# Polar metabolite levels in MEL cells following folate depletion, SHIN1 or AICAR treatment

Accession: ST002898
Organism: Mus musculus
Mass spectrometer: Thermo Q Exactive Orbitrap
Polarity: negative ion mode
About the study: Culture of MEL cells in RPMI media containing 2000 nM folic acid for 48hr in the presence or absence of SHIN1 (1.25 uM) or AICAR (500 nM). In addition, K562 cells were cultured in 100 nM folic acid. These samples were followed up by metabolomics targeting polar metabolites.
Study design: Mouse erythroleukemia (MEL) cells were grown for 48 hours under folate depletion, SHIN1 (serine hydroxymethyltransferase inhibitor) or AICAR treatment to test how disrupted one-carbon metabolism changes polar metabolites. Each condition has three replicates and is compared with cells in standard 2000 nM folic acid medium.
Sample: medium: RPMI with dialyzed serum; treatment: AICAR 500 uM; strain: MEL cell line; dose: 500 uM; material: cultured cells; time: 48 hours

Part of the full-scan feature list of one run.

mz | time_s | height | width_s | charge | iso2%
694.266 | 1077 | 3.1e5 | 13 | 2 | -
865.375 | 1077 | 2.6e5 | 9 | - | -
780.234 | 1077 | 2.4e5 | 13 | 2 | -
991.661 | 1077 | 2.2e5 | 10 | - | -
879.041 | 1077 | 2.2e5 | 9 | - | -
462.836 | 1077 | 2.0e5 | 13 | - | -
462.338 | 1077 | 1.7e5 | 13 | - | -
438.865 | 1077 | 1.5e5 | 11 | - | -
165.973 | 1077 | 1.2e5 | 13 | - | -
886.199 | 1077 | 1.1e5 | 17 | - | -
246.897 | 1077 | 1.0e5 | 27 | - | -
91.720 | 1077 | 9.7e4 | 26 | - | -
480.852 | 1079 | 1.1e6 | 20 | - | -
852.712 | 1079 | 6.6e5 | 10 | - | -
885.697 | 1079 | 4.8e5 | 13 | - | -
724.086 | 1079 | 4.7e5 | 7 | - | -
794.731 | 1079 | 4.5e5 | 10 | - | -
534.814 | 1079 | 4.4e5 | 13 | - | -
843.386 | 1079 | 4.3e5 | 16 | - | -
958.677 | 1079 | 3.3e5 | 14 | - | -
378.886 | 1079 | 2.8e5 | 20 | - | -
548.827 | 1079 | 2.6e5 | 20 | - | -
914.026 | 1079 | 2.5e5 | 6 | - | -
936.015 | 1079 | 2.4e5 | 10 | - | -
702.097 | 1079 | 2.4e5 | 13 | - | -
800.230 | 1079 | 2.1e5 | 14 | 2 | -
162.969 | 1079 | 1.8e5 | 26 | - | -
190.955 | 1079 | 1.8e5 | 24 | - | -
768.741 | 1079 | 1.6e5 | 13 | - | -
773.075 | 1079 | 1.3e5 | 10 | - | -
715.759 | 1079 | 1.3e5 | 11 | - | -
397.862 | 1079 | 1.3e5 | 11 | - | -
343.896 | 1079 | 1.2e5 | 14 | - | -
832.714 | 1080 | 7.0e5 | 14 | 1 | -
727.251 | 1080 | 3.6e5 | 13 | 2 | -
641.282 | 1080 | 3.0e5 | 11 | 2 | -
674.270 | 1080 | 2.9e5 | 14 | 2 | -
913.680 | 1080 | 2.8e5 | 7 | 1 | -
662.775 | 1080 | 2.3e5 | 14 | - | -
554.812 | 1080 | 2.2e5 | 9 | - | -
